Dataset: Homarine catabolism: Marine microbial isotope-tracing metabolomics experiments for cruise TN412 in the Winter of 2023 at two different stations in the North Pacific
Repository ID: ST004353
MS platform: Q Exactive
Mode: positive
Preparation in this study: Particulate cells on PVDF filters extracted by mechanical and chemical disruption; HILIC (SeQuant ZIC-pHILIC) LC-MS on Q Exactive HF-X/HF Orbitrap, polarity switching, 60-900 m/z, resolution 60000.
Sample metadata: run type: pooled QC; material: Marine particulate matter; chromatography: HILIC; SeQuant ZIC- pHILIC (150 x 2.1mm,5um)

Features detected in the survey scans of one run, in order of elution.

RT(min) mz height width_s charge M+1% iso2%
14.11 141.114 5.0e4 6 - - -
14.11 83.039 4.3e4 37 - - -
14.11 217.089 4.2e4 18 - - -
14.11 336.326 3.7e4 78 - - -
14.11 128.082 3.7e4 43 - - -
14.11 156.077 3.3e4 27 - - -
14.11 245.096 3.3e4 62 - - -
14.11 91.051 3.2e4 16 - - -
14.11 165.114 2.9e4 14 - - -
14.12 350.017 3.0e4 25 - - -
14.12 111.039 2.9e4 14 - - -
14.14 219.048 3.2e4 50 - - -
14.14 102.128 3.1e4 57 - - -
14.16 605.893 3.3e4 126 - - -
14.16 157.980 2.9e4 66 - - -
14.19 125.020 1.0e5 156 - - -
14.20 414.981 8.4e4 213 - - -
14.20 134.999 3.8e4 17 - - -
14.20 144.052 3.0e4 46 - - -
14.22 83.018 6.0e4 68 - - -
14.23 111.067 4.0e4 65 - - -
14.23 123.007 3.0e4 60 - - -
14.25 394.007 3.1e4 77 - - -
14.26 60.065 1.5e5 64 - - -
14.26 95.050 9.0e4 6 - - -
14.26 219.005 3.5e4 16 - - -
14.28 164.128 5.2e4 32 - - -
14.28 733.854 3.3e4 29 - - -
14.28 96.056 3.0e4 8 - - -
14.29 99.056 8.2e4 65 - - -
14.29 158.154 3.4e4 33 - - -
14.29 82.066 3.3e4 5 - - -
14.33 248.170 2.9e4 71 - - -
14.34 200.042 9.2e4 127 - - -
14.34 500.949 4.5e4 79 - - -
14.36 647.884 6.7e4 37 - - -
14.36 60.058 4.2e4 6 - - -
14.36 137.082 3.5e4 18 - - -
14.36 124.004 3.0e4 50 - - -
14.37 142.055 1.3e5 218 - - -
14.37 501.914 7.7e4 133 - - -
14.37 103.087 4.2e4 25 - - -
14.37 140.997 2.8e4 22 - - -
14.39 403.135 2.9e4 7 - - -
14.40 82.538 2.7e5 5 - - -
14.40 84.064 3.7e4 24 - - -
14.45 280.002 3.3e4 71 - - -
14.45 731.853 2.9e4 18 - - -
14.46 82.538 3.2e5 5 - - -
14.48 93.022 8.9e4 175 - - -
14.48 60.058 6.0e4 30 - - -
14.48 101.028 3.3e4 15 - - -
14.51 182.024 3.0e4 52 - - -
14.51 267.977 2.9e4 28 - - -
14.53 89.060 3.1e4 36 - - -
14.54 96.089 1.6e5 94 - - -
14.54 109.102 3.6e4 49 - - -
14.54 163.076 3.4e4 32 - - -
14.54 650.883 2.9e4 6 - - -
14.56 115.123 3.8e4 12 - - -
14.57 355.934 2.9e4 32 - - -
14.59 124.038 1.5e5 218 - - -
14.59 712.879 3.7e4 36 - - -
14.60 111.040 3.4e4 9 - - -
14.60 183.033 3.3e4 50 - - -
14.60 732.855 2.9e4 25 - - -
14.62 126.092 2.9e4 44 - - -
14.64 82.538 2.9e5 7 - - -
14.67 182.078 3.5e4 77 - - -
14.70 603.894 4.1e4 48 - - -
14.71 184.057 4.0e4 93 - - -
14.73 61.040 3.0e5 12 - - -
14.74 143.040 3.2e4 102 - - -
14.76 142.002 9.9e4 12 - - -
14.76 734.853 2.9e4 11 - - -
14.77 415.982 4.9e4 18 - - -
14.77 233.112 3.2e4 44 - - -
14.77 626.910 3.2e4 49 - - -
14.77 132.966 2.8e4 7 - - -
14.79 313.000 3.2e5 214 - - -
14.79 173.993 3.2e4 61 - - -
14.81 627.911 3.8e4 29 - - -
14.82 370.991 3.8e4 53 - - -
14.84 118.035 1.4e5 217 - - -
14.84 143.030 1.2e5 107 - - -
14.84 649.883 5.0e4 32 - - -
14.84 64.017 4.0e4 11 - - -
14.87 111.040 3.7e4 14 - - -
14.87 95.546 3.3e4 20 - - -
14.87 166.098 2.9e4 22 - - -
14.88 142.002 9.0e4 8 - - -
14.88 98.978 3.9e4 18 - - -
14.88 319.115 3.0e4 12 - - -
14.90 102.022 2.3e5 15 - - -
14.90 155.982 1.4e5 214 - - -
14.91 101.026 2.0e5 12 - - -
14.91 101.028 4.0e4 11 - - -
14.91 170.027 2.8e4 13 - - -
14.98 282.030 4.7e4 13 - - -
14.98 224.037 4.5e4 42 - - -
